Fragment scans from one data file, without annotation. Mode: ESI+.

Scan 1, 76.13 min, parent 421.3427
# Peak m/z;Height
55.0170;331
67.0549;999
69.0702;968
81.0692;311
83.0860;308
85.1012;330
89.0570;435
95.0843;624
98.9840;432
109.1016;641
117.0691;547
124.1199;419
133.1005;331
137.0479;431
147.1158;674
165.0884;325
175.1498;435
177.1588;560
178.1652;535
230.1586;476
231.0483;311
231.1695;557
241.1926;383
260.1702;308
273.2619;313
285.2125;455
287.2405;327
297.2558;513
315.3011;428
359.2929;317
361.3089;614
375.3242;947
385.3072;390
385.3355;329
403.3253;515
403.3514;365

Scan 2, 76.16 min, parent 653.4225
# Peak m/z;Height
184.0728;999
185.0758;203
653.4205;612

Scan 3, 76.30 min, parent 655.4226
# Peak m/z;Height
137.0977;63
150.1005;42
165.0902;999
166.0936;362
291.2638;62
303.0155;46
425.3353;53
426.3433;193
443.3512;132
444.3539;582
445.3555;45
490.2867;46
620.3764;70

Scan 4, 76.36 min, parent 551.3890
# Peak m/z;Height
87.0439;65
88.1106;36
100.1112;101
133.0852;41
147.0799;45
175.1498;40
184.0701;69
185.0734;93
186.0806;77
191.1061;37
231.1711;44
261.2176;43
273.1884;49
277.2196;42
293.2117;117
295.2279;98
297.1612;48
307.2002;44
309.2392;48
319.1893;62
321.2370;56
363.2878;41
365.2452;76
383.1766;62
383.3329;48
403.2868;81
447.3400;44
463.2731;40
475.3302;35
488.3753;87
489.3726;44
498.3649;64
515.3664;64
519.3287;53
533.3089;36
551.3894;999

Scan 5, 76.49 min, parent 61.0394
# Peak m/z;Height
44.0133;999
44.1519;43

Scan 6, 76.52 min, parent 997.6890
# Peak m/z;Height
104.1070;84
146.9800;57
487.2811;81
524.3605;43
530.3553;351
531.3578;185
546.3505;999
547.3544;621

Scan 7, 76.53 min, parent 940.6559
# Peak m/z;Height
86.0972;75
104.1067;43
120.0767;54
184.0659;51
546.3513;999
547.3582;340
548.3562;125
902.3314;87

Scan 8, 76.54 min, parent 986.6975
# Peak m/z;Height
487.2760;60
530.3583;121
546.3516;999
547.3553;381
548.3566;169

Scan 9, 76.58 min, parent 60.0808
# Peak m/z;Height
43.0178;192
44.0503;999
45.0585;421
60.0788;51

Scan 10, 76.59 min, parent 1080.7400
# Peak m/z;Height
104.1065;66
146.9819;56
530.3553;140
546.3522;999
547.3522;112
1080.7283;89

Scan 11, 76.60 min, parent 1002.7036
# Peak m/z;Height
86.0953;46
104.1045;114
518.3168;44
530.3560;164
531.3565;46
546.3497;999
547.3564;173
1002.7124;51

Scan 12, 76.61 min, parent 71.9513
# Peak m/z;Height
41.0260;260
42.0357;244
44.0125;101
44.0492;626
55.0540;286
55.9343;80
55.9573;123
56.0503;999
57.0585;420
71.9514;693

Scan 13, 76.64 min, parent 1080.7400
# Peak m/z;Height
104.1071;68
105.1097;44
187.0261;58
490.3466;54
508.1577;67
508.3761;142
530.3563;401
531.3651;62
532.3677;52
546.2513;49
546.3499;999
547.3512;116
848.3463;60
956.5908;65
1024.5176;43

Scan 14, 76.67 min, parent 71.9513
# Peak m/z;Height
41.0378;91
42.0349;601
44.0504;999
55.9575;938
56.0492;740
57.0572;443
70.0643;319
71.9517;593

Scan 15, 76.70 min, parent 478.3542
# Peak m/z;Height
104.1054;85
109.0043;39
155.1066;83
173.1179;56
201.0656;146
219.0792;89
237.0869;894
337.2724;74
478.3552;999

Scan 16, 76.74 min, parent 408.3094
# Peak m/z;Height
45.0340;750
55.0537;301
69.0700;403
71.0876;572
81.0702;706
93.0694;334
99.0797;422
109.0619;573
109.0996;413
117.0701;339
121.0990;542
123.1159;995
124.1143;516
128.0645;438
133.0610;328
159.0791;466
166.0461;362
187.1445;627
195.1205;375
201.1604;577
207.2071;474
219.0979;335
221.1539;371
227.1754;625
243.1723;580
267.2079;345
300.2791;301
313.2480;620
323.7593;426
327.2607;999
355.2592;717
372.2917;523
372.3321;306
373.2680;601
390.3333;436
408.3153;544

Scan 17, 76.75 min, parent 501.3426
# Peak m/z;Height
41.0394;31
81.0699;59
95.0846;79
109.1000;43
119.0817;30
151.1116;30
155.0094;34
169.1210;52
195.0984;722
199.0815;64
277.0783;93
279.2327;41
389.2054;359
405.2933;76
483.3466;54
483.3806;66
501.3394;999

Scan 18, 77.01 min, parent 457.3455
# Peak m/z;Height
55.0550;408
57.0333;508
69.0690;306
83.0857;380
85.0636;405
90.0371;726
95.0853;999
97.1006;377
107.0844;333
109.1006;704
119.0144;346
120.0873;317
123.1142;650
133.0999;352
137.1299;428
141.1260;413
149.1307;329
153.1296;374
161.1287;371
163.1451;298
173.1315;406
192.1804;312
205.1560;423
210.1562;312
253.1956;385
263.1972;496
280.2345;433
301.2130;560
305.2474;498
341.1538;313
361.3068;378
370.1883;514
386.3119;377
404.3175;468
413.2999;608
421.3539;446

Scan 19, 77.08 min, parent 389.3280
# Peak m/z;Height
57.0709;697
69.0694;999
71.0861;715
81.0682;511
83.0838;924
91.0531;412
95.0846;434
99.0788;733
104.0508;696
135.1144;421
139.1111;393
145.1059;334
147.1139;315
149.1307;647
150.0550;588
153.0883;403
161.1299;395
163.1468;709
171.1142;360
172.9894;392
175.1449;325
197.0847;425
227.1808;337
249.1815;333
269.0292;383
271.0538;383
275.2737;517
277.2144;664
291.2629;456
297.2553;401
300.2646;454
305.2463;631
327.2659;356
329.3245;464
371.2901;567
372.2901;404

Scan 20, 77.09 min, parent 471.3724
# Peak m/z;Height
71.0861;55
81.0699;43
99.0817;166
291.2643;63
292.2693;60
372.3356;71
389.3416;96
390.3438;999
392.3593;83
400.3221;46
417.3744;49
418.3371;377
427.3176;174
436.3498;128

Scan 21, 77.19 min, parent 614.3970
# Peak m/z;Height
224.0473;84
238.0609;52
332.1419;87
334.1584;999
335.1647;280
431.2549;49
546.3514;101
614.3991;111

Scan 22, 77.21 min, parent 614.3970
# Peak m/z;Height
207.1382;48
224.0473;74
238.0670;64
278.0946;67
332.1455;70
334.1564;999
335.1648;244

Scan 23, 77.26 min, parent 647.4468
# Peak m/z;Height
45.9364;27
86.0962;22
87.0997;8
100.9619;25
104.1041;25
149.0951;12
151.1151;17
184.0722;134
185.0737;24
205.1362;12
225.0918;20
246.0810;8
259.2359;11
329.1392;10
335.2178;14
337.2288;17
343.1916;129
344.1876;8
350.2094;17
351.1237;15
360.2813;9
367.1888;34
368.3726;9
397.9983;10
420.2087;14
432.0208;19
505.3055;21
518.2479;13
561.3756;10
587.3773;10
588.3294;32
601.3195;13
606.5287;24
611.4180;14
629.4308;22
647.4482;999

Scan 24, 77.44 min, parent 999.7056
# Peak m/z;Height
104.1066;95
448.2885;41
459.2360;70
488.2836;49
546.3500;997
547.3525;999
659.2600;43
667.6831;109
834.9750;55
912.9531;41

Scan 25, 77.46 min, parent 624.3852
# Peak m/z;Height
59.0719;131
60.0753;125
104.1069;999
178.9201;149
184.0734;338
282.9770;129
312.0269;80
326.0014;46
357.0207;57
358.1903;79
454.3185;89
488.2933;118
506.3589;217
507.3640;186
520.2266;117
521.2529;266
522.2595;128
524.3745;62
565.2117;111
566.5186;56
578.2944;407
579.2957;52
624.3864;688

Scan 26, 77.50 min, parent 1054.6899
# Peak m/z;Height
117.0874;116
198.0905;309
253.0974;108
506.3521;117
524.3727;999
525.3709;265
546.3574;313
547.3566;68
613.2076;62
681.3970;79
729.3825;148
995.6371;297
1052.1787;51

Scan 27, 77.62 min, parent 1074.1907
# Peak m/z;Height
104.1072;695
105.1102;66
184.0747;80
506.3560;41
524.3694;858
525.3769;92
538.3825;49
547.3580;46
701.2714;41
1047.7323;999
1048.7328;365
1049.7382;55
1055.7219;47
1074.1957;565

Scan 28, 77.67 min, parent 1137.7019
# Peak m/z;Height
104.1071;309
290.1282;65
487.2702;30
518.3639;50
524.3676;75
546.3484;655
547.3531;205
568.3321;31
627.4665;57
672.4268;48
682.4038;41
988.5926;117
1031.7028;55
1033.6219;29
1069.7200;470
1070.7188;143
1071.7103;42
1077.6610;32
1091.6941;49
1096.6482;77
1100.6475;90
1101.6449;30
1137.6982;999

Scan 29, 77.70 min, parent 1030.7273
# Peak m/z;Height
104.1072;287
524.3674;54
546.3503;999
547.3586;218
548.3580;131
805.0309;49
1027.6130;59

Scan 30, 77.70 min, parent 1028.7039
# Peak m/z;Height
104.1072;145
546.3513;999
547.3560;201
548.3580;71

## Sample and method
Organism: Homo sapiens
Instrument: 6545 Q-TOF LC/MS
Study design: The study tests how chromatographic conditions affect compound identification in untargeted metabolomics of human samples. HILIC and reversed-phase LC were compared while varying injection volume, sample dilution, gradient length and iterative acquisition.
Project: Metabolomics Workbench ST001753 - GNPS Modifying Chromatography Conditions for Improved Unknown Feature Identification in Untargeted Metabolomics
